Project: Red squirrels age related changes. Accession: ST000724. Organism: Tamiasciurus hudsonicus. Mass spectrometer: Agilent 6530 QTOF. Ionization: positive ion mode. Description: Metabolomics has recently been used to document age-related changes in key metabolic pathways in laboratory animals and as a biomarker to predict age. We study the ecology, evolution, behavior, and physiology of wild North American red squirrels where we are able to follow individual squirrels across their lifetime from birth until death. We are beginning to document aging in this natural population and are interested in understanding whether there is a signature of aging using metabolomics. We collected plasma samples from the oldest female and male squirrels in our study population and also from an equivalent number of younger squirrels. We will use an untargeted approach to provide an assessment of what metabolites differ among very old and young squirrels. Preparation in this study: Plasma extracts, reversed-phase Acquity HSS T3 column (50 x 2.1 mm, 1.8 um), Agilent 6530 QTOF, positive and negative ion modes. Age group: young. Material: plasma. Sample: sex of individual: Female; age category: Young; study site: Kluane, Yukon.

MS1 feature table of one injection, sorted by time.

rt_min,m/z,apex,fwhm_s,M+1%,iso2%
4.10,242.028,6.0e3,15,-,-
4.10,421.072,4.0e3,11,21,-
4.10,199.022,3.2e3,11,16,-
4.11,325.034,1.0e4,10,18,11
4.11,192.069,9.7e3,13,-,-
4.11,595.126,9.0e3,6,31,-
4.11,597.106,8.5e3,12,31,9
4.11,626.062,8.3e3,13,-,-
4.11,343.061,6.8e3,19,19,-
4.11,141.018,6.6e3,11,-,-
4.11,280.120,4.1e3,5,-,-
4.12,183.529,1.1e4,18,20,-
4.12,194.066,1.1e4,12,10,-
4.12,251.052,1.1e4,5,-,-
4.12,611.092,8.9e3,16,29,-
4.12,224.097,4.2e3,5,-,-
4.12,382.022,5.1e3,18,-,-
4.14,231.170,5.5e3,5,-,-
4.19,214.052,7.3e3,13,-,-
4.19,144.067,3.2e3,13,-,-
4.21,338.208,5.3e3,5,22,-
4.22,60.081,1.2e4,7,-,-
4.22,103.076,4.5e3,5,-,-
4.22,224.099,3.6e3,3,-,-
4.23,165.113,1.6e4,5,-,-
4.27,178.088,3.3e3,5,-,-
4.31,139.073,9.4e3,5,14,-
4.32,246.169,6.1e3,6,-,-
4.33,233.128,7.3e3,6,-,-
4.34,224.093,1.1e4,5,-,-
4.34,246.074,9.8e3,5,18,-
4.36,238.108,3.5e3,5,-,-
4.37,288.109,8.7e3,11,18,-
4.37,175.532,5.3e3,13,25,-
4.38,182.079,9.3e3,10,-,-
4.38,277.119,6.4e3,17,-,-
4.38,76.040,4.2e3,8,-,-
4.38,220.120,3.1e3,4,-,-
4.39,160.097,9.6e3,9,17,-
4.40,244.065,1.3e4,6,17,-
4.40,196.097,1.1e4,6,-,-
4.41,189.020,5.8e3,5,-,-
4.42,211.059,1.3e4,5,11,-
4.42,189.072,3.3e3,7,-,-
4.46,383.098,4.4e3,8,26,-
4.47,135.102,1.3e4,5,9,-
4.47,73.065,4.8e3,5,8,-
4.47,89.060,3.8e3,5,-,-
4.47,267.045,3.4e3,7,19,-
4.49,146.065,3.5e3,6,-,-
4.50,210.046,6.5e3,8,-,-
4.50,226.017,5.6e3,7,-,-
4.50,175.035,5.3e3,10,-,-
4.52,195.065,4.0e3,7,-,-
4.57,245.045,6.4e3,6,-,-
4.57,231.171,3.3e3,6,-,-
4.57,298.097,1.8e4,5,17,7
4.57,225.122,6.9e3,4,-,-
4.57,183.111,3.7e3,7,-,-
4.58,508.270,4.9e3,4,34,-
4.59,414.175,6.2e3,3,22,33
4.59,424.213,3.7e3,5,-,-
4.60,217.097,4.0e3,6,24,21
4.60,198.045,3.9e3,5,-,-
4.66,206.046,8.0e3,13,14,-
4.67,248.119,7.3e3,8,-,-
4.69,151.073,8.1e3,5,13,-
4.75,177.048,3.5e3,9,-,-
4.79,155.070,1.1e4,12,12,-
4.79,267.099,6.2e3,6,18,-
4.81,251.103,5.5e3,7,16,-
4.82,273.086,6.4e3,5,18,-
4.83,160.097,3.2e3,7,-,-
4.84,153.054,6.0e3,15,-,-
4.87,182.074,5.2e3,5,-,-
4.87,267.043,3.7e3,9,-,-
4.88,383.095,9.1e3,5,23,-
4.88,210.045,5.3e3,10,-,-
4.88,337.091,4.4e3,6,-,-
4.89,204.053,5.0e3,6,-,-
4.89,226.017,4.6e3,10,-,-
4.90,224.030,6.3e3,9,-,-
4.90,242.063,3.3e3,7,-,-
4.92,226.106,4.8e3,5,-,-
4.92,162.055,1.1e4,8,-,-
4.92,199.049,5.8e3,6,-,-
4.92,275.012,4.0e3,9,-,-
4.92,152.070,3.3e3,8,-,-
4.92,334.087,3.2e3,7,-,-
4.93,576.130,1.2e4,7,34,-
4.93,403.088,8.9e3,8,26,6
4.93,397.071,8.4e3,7,20,-
4.93,218.017,5.8e3,10,-,-
4.93,293.046,4.6e3,8,-,-
4.93,259.040,3.6e3,9,-,-
4.93,413.044,3.6e3,7,-,-
4.95,155.013,9.4e3,10,7,-
4.95,239.148,6.0e3,5,20,-
4.96,261.132,2.0e4,6,14,3
4.97,261.041,6.2e3,5,-,-
4.98,397.159,3.6e3,4,29,-
5.00,183.099,6.0e3,11,16,-
5.00,213.075,4.0e3,6,-,-
5.02,199.061,4.6e3,6,-,-
5.05,172.977,7.1e3,96,-,-
5.07,190.050,6.2e3,9,-,-
5.08,167.070,3.3e3,8,-,-
5.08,153.055,3.1e3,6,-,-
5.09,182.985,4.7e3,71,-,-
5.11,158.003,4.2e3,25,-,-
5.12,126.976,3.6e3,61,-,-
5.15,265.154,5.1e3,4,21,-
5.18,167.069,3.7e3,7,-,-
5.20,224.101,3.3e3,6,-,-
5.24,110.009,3.5e3,21,-,-
5.26,141.959,1.8e4,96,16,9
5.26,175.076,4.0e3,5,-,-
5.27,259.087,7.7e3,4,17,-
5.27,126.975,3.4e3,2,-,-
5.27,192.105,6.0e3,5,-,-
5.28,84.960,1.0e4,70,-,-
5.35,182.994,4.1e3,5,-,-
5.37,183.071,3.4e3,6,-,-
5.37,412.096,1.2e4,8,20,-
5.44,154.060,4.7e3,6,-,-
5.47,93.055,8.3e3,10,8,-
5.48,206.058,1.7e4,8,-,-
5.49,120.054,1.2e4,10,-,-
5.50,138.063,1.3e4,11,-,-
5.54,190.152,4.5e3,5,14,-
5.54,227.098,3.1e3,6,-,-
5.55,211.102,5.4e3,5,-,-
5.56,211.104,5.0e3,6,-,-
5.56,126.983,3.4e3,29,-,-
5.60,179.040,3.3e3,5,-,-
5.62,217.047,4.6e3,6,-,-
5.64,203.056,3.1e3,7,-,-
5.65,69.075,6.8e3,9,10,-
5.65,134.051,3.1e3,8,-,-
5.66,97.070,3.9e3,9,-,-
5.66,608.248,3.6e3,5,41,-
5.67,155.074,1.8e4,9,8,6
5.67,115.081,1.3e4,9,-,-
5.67,61.013,6.4e3,9,-,-
5.67,450.201,3.8e3,5,25,-
5.69,287.165,6.6e3,6,32,-
5.69,118.088,4.3e3,159,-,-
5.76,409.140,8.3e3,6,25,6
5.76,318.122,3.7e3,10,-,-
5.77,241.143,5.2e3,5,-,-
5.77,137.035,4.8e3,6,-,-
5.77,249.122,3.9e3,5,22,-
5.77,227.141,3.9e3,4,16,-
5.77,116.520,6.8e3,6,-,-
5.77,413.145,3.4e3,6,21,-
5.78,232.036,3.4e3,7,-,-
5.85,274.073,7.2e3,12,-,-
5.86,252.089,1.4e4,8,-,-
5.86,360.203,4.4e3,6,29,-
5.86,444.115,3.1e3,9,25,-
5.87,134.045,3.2e3,14,-,-
5.88,183.065,1.3e4,5,-,-
5.88,143.070,4.5e3,5,-,-
5.88,125.061,3.6e3,5,-,-
5.92,213.110,3.1e3,11,-,-
5.97,241.142,6.1e3,4,-,-
6.07,257.102,4.7e3,5,-,-
6.09,172.098,7.2e3,7,17,-
6.10,194.080,4.5e3,7,-,-
6.10,194.113,3.3e3,10,-,-
6.12,158.005,4.2e3,151,-,-
6.13,305.158,1.9e4,5,15,-
6.13,283.176,6.9e3,5,16,-
6.13,300.203,3.2e3,5,-,-
6.16,211.142,3.3e3,6,-,-
6.18,195.101,5.1e3,5,14,-
6.18,215.140,4.5e3,5,16,-
6.24,211.095,4.2e3,6,-,-
6.27,97.971,3.7e3,123,-,-
6.31,421.076,9.5e3,7,24,7
6.32,223.063,8.7e3,7,-,-
6.35,125.060,3.1e3,6,-,-
6.37,252.135,1.1e4,6,19,-
6.39,260.186,8.8e3,5,21,-
6.40,323.075,4.6e3,12,21,-
6.43,137.061,8.1e3,6,12,-
6.45,233.093,2.0e4,6,-,-
6.45,255.076,1.1e4,6,-,-
6.45,203.140,1.0e4,5,18,-
6.46,264.069,3.9e3,5,-,-
6.49,141.056,5.6e3,6,-,-
6.49,181.049,4.6e3,17,-,-
6.50,114.128,2.0e4,5,9,-
6.50,213.075,1.1e4,4,-,-
6.50,188.076,3.3e3,6,-,-
6.51,385.130,5.8e3,7,19,-
6.51,149.118,4.6e3,7,13,-
6.54,73.066,4.8e3,7,13,-
6.54,187.097,3.6e3,9,-,-
6.56,209.080,7.8e3,8,-,-
6.58,239.139,7.7e3,5,-,-
6.58,388.220,4.7e3,4,37,-
6.60,167.069,3.2e3,14,-,-
6.62,273.085,1.1e4,6,21,-
6.65,107.049,1.3e4,8,11,-
6.66,189.053,1.1e4,7,13,-
6.67,131.050,4.4e3,7,-,-
6.68,149.060,6.1e3,8,-,-
6.69,246.171,4.9e3,5,-,-
6.73,369.132,9.1e3,9,25,-
6.73,283.136,3.4e3,9,25,-
6.74,364.175,6.2e3,8,23,-
6.74,329.140,5.8e3,9,-,-
6.74,285.155,3.5e3,6,27,-
6.75,171.099,1.0e4,5,11,-
6.75,311.130,3.5e3,9,26,-
6.77,245.187,3.1e3,4,-,-
6.79,139.112,1.7e4,5,11,-
6.79,371.241,3.3e3,4,-,-
6.80,83.050,3.4e3,5,-,-
6.83,307.080,6.8e3,7,-,-
6.83,446.229,1.0e4,4,24,-
6.88,194.080,3.5e3,5,-,-
6.89,216.064,3.8e3,6,25,-
6.90,183.063,1.4e4,7,8,-
6.90,143.070,5.7e3,7,-,-
6.92,225.079,4.6e3,6,-,-
6.97,156.103,3.2e3,7,-,-
6.98,196.095,1.0e4,7,-,-
6.98,255.128,7.6e3,5,21,5
6.98,275.160,6.1e3,5,-,-
6.99,174.113,7.2e3,6,-,-
6.99,128.107,5.8e3,7,-,-
7.02,194.084,1.1e4,5,20,-
7.05,165.057,3.2e3,7,-,-
7.06,285.167,3.5e3,11,20,-
7.13,215.137,1.1e4,5,15,-
7.16,327.202,8.1e3,4,20,-
7.16,344.229,7.8e3,4,18,-
7.18,297.139,8.2e3,5,23,-
7.23,252.088,3.5e3,7,-,-
7.28,216.123,4.0e3,6,-,-
7.33,132.102,1.2e4,7,10,-
7.33,86.097,5.7e3,8,-,-
7.33,128.107,1.7e4,7,-,-
7.33,156.102,1.3e4,7,-,-
7.34,127.046,4.3e3,6,-,-
7.42,239.092,3.8e3,11,-,-
7.44,215.125,1.0e4,6,14,-
7.45,287.160,4.4e3,6,-,-
7.48,181.085,4.9e3,16,-,-
7.50,257.130,5.3e3,5,-,-
7.56,283.134,1.6e4,7,21,11
7.56,206.082,1.5e4,7,20,-
7.56,329.142,1.1e4,7,23,-
7.56,311.131,5.5e3,7,23,-
7.58,228.065,1.0e4,7,-,-
7.59,215.126,4.3e3,8,-,-
7.62,223.095,3.9e3,8,-,-
7.62,186.113,3.8e3,6,-,-
7.66,249.110,3.6e3,8,-,-
7.67,167.014,3.2e3,120,-,-
7.68,167.070,1.3e4,6,11,-
7.68,241.106,5.2e3,6,16,-
7.68,291.099,4.7e3,8,21,-
7.68,126.977,4.2e3,103,-,-
7.68,183.101,3.7e3,16,-,-
7.74,172.978,8.3e3,160,-,-
7.75,377.146,2.0e4,4,22,-
7.79,181.086,4.9e3,7,-,-
7.81,147.058,1.4e4,6,14,-
7.82,146.062,5.0e3,4,-,-
7.85,182.986,5.1e3,153,-,-
7.87,120.081,5.0e3,6,-,-
7.87,188.128,4.4e3,6,-,-
7.88,166.087,1.4e4,6,-,-
7.88,210.110,1.3e4,6,-,-
7.88,162.092,1.1e4,6,-,-
7.88,190.087,6.3e3,6,-,-
7.88,170.117,7.4e3,6,-,-
7.88,123.526,3.5e3,6,-,-
7.90,239.090,1.8e4,5,14,-
7.90,174.112,8.2e3,7,15,-
7.90,196.094,5.9e3,6,-,-
7.90,76.040,3.7e3,5,-,-
7.91,199.097,5.4e3,6,-,-
7.92,187.096,1.1e4,4,-,-
8.01,314.119,6.5e3,6,19,-
8.02,444.145,6.2e3,5,26,-
8.02,157.998,3.6e3,5,-,-
8.03,308.148,6.1e3,8,23,9
8.03,444.148,5.7e3,6,28,-
8.03,126.973,4.1e3,8,-,-
8.03,188.534,4.0e3,4,-,-
8.07,388.253,9.1e3,4,20,-
8.08,371.225,8.4e3,4,18,-
8.08,182.980,4.8e3,7,15,-
8.09,201.102,3.3e3,7,23,-
8.10,229.096,6.0e3,6,-,-
8.10,515.189,4.4e3,5,34,-
8.11,143.032,4.8e3,8,-,-
8.12,267.156,9.3e3,4,-,-
8.14,195.112,8.4e3,5,15,-
8.24,126.977,4.3e3,12,-,-
8.28,118.086,3.9e3,316,-,-
8.31,253.097,4.6e3,4,-,-
8.32,269.171,3.9e3,4,16,-
8.32,253.100,3.6e3,5,-,-
8.33,167.014,3.1e3,23,-,-
8.38,344.207,8.4e3,5,20,-
8.40,599.195,1.1e4,4,33,13
8.40,204.123,4.1e3,9,-,-
8.42,226.106,4.2e3,9,-,-
8.42,193.085,3.4e3,6,-,-
8.45,331.135,5.1e3,7,16,-
8.45,171.101,4.2e3,9,16,-
8.45,129.091,3.6e3,7,-,-
8.46,175.097,6.7e3,7,18,-
8.47,83.086,4.2e3,6,-,-
8.47,111.081,3.3e3,8,-,-
8.48,267.157,1.4e4,4,18,-
8.48,209.152,3.6e3,3,-,-
8.48,169.083,3.4e3,7,-,-
8.53,167.142,4.0e3,5,-,-
8.56,414.104,1.3e4,5,21,-
8.56,126.978,4.2e3,23,-,-
8.59,176.071,1.4e4,6,22,5
8.59,198.054,3.3e3,5,-,-
8.61,269.171,1.1e4,3,16,-
8.63,431.103,4.7e3,9,-,-
8.63,183.069,4.6e3,6,-,-
8.64,234.079,8.9e3,10,-,-
8.64,213.565,3.8e3,9,-,-
8.64,366.127,1.8e4,7,-,-
8.64,254.081,3.3e3,7,-,-
8.65,297.148,6.8e3,7,-,-
8.65,280.158,3.7e3,3,-,-
8.65,272.090,3.3e3,7,-,-
8.66,299.165,1.2e4,5,21,-
8.66,747.211,4.8e3,6,48,-
8.66,221.132,4.5e3,7,-,-
8.67,539.193,1.8e4,6,68,-
8.67,385.106,8.3e3,5,27,-
8.67,301.144,7.4e3,6,27,-
8.67,347.150,7.0e3,6,28,-
8.67,297.151,7.0e3,5,-,-
8.67,885.333,5.6e3,4,116,-
8.67,675.279,4.0e3,5,38,-
8.67,720.252,3.3e3,5,73,-
8.68,386.636,6.7e3,7,68,-
8.68,237.125,5.0e3,6,24,-
8.68,389.126,4.8e3,5,24,20
8.68,737.255,4.7e3,6,-,-
8.69,366.625,8.0e3,7,-,-
8.69,447.076,3.4e3,9,34,-
8.69,213.567,3.7e3,9,-,-
8.69,399.162,3.3e3,7,26,-
8.70,203.079,5.0e3,9,34,-
8.71,182.565,1.8e4,10,-,-
8.71,427.091,6.3e3,9,26,37
8.71,212.087,4.5e3,10,21,-
8.71,773.232,3.6e3,9,48,54
8.74,211.100,4.2e3,6,-,-
8.74,213.111,3.3e3,6,-,-
8.74,225.111,8.2e3,5,-,-
8.74,247.154,4.9e3,5,15,-
8.74,574.205,4.6e3,4,40,11
8.76,228.063,2.0e4,5,12,-
8.77,131.049,1.3e4,5,11,-
8.78,206.081,1.5e4,5,-,-
8.79,223.095,5.3e3,6,-,-
8.86,267.136,5.6e3,4,-,-
8.86,289.118,4.7e3,5,-,-
8.87,432.281,1.1e4,4,19,5
8.87,415.255,7.2e3,4,28,-
8.87,241.105,5.9e3,6,14,-
8.91,238.108,6.4e3,6,-,-
8.91,260.094,3.4e3,5,-,-
8.92,269.172,8.7e3,4,15,-
9.00,186.110,4.0e3,5,17,-
9.00,349.089,3.4e3,4,-,-
9.04,289.177,4.7e3,5,-,-
9.05,143.107,1.1e4,6,11,-
9.06,388.233,4.1e3,5,-,-
9.07,183.099,1.4e4,6,13,-
9.07,125.096,1.0e4,6,-,-
9.07,241.158,8.9e3,4,21,-
9.07,97.102,3.8e3,6,12,-
9.08,285.149,1.9e4,5,24,5
9.08,719.303,9.2e3,4,48,12
9.08,235.088,6.7e3,5,26,-
9.08,349.165,4.2e3,6,-,-
9.09,366.192,1.8e4,5,24,-
9.09,345.170,3.6e3,5,-,-
9.09,205.569,3.3e3,5,30,-
9.16,192.066,3.3e3,6,-,-
9.19,251.125,4.1e3,5,-,-
9.21,137.033,4.0e3,7,-,-
9.22,116.518,3.3e3,5,-,-
9.29,521.257,6.6e3,5,29,7
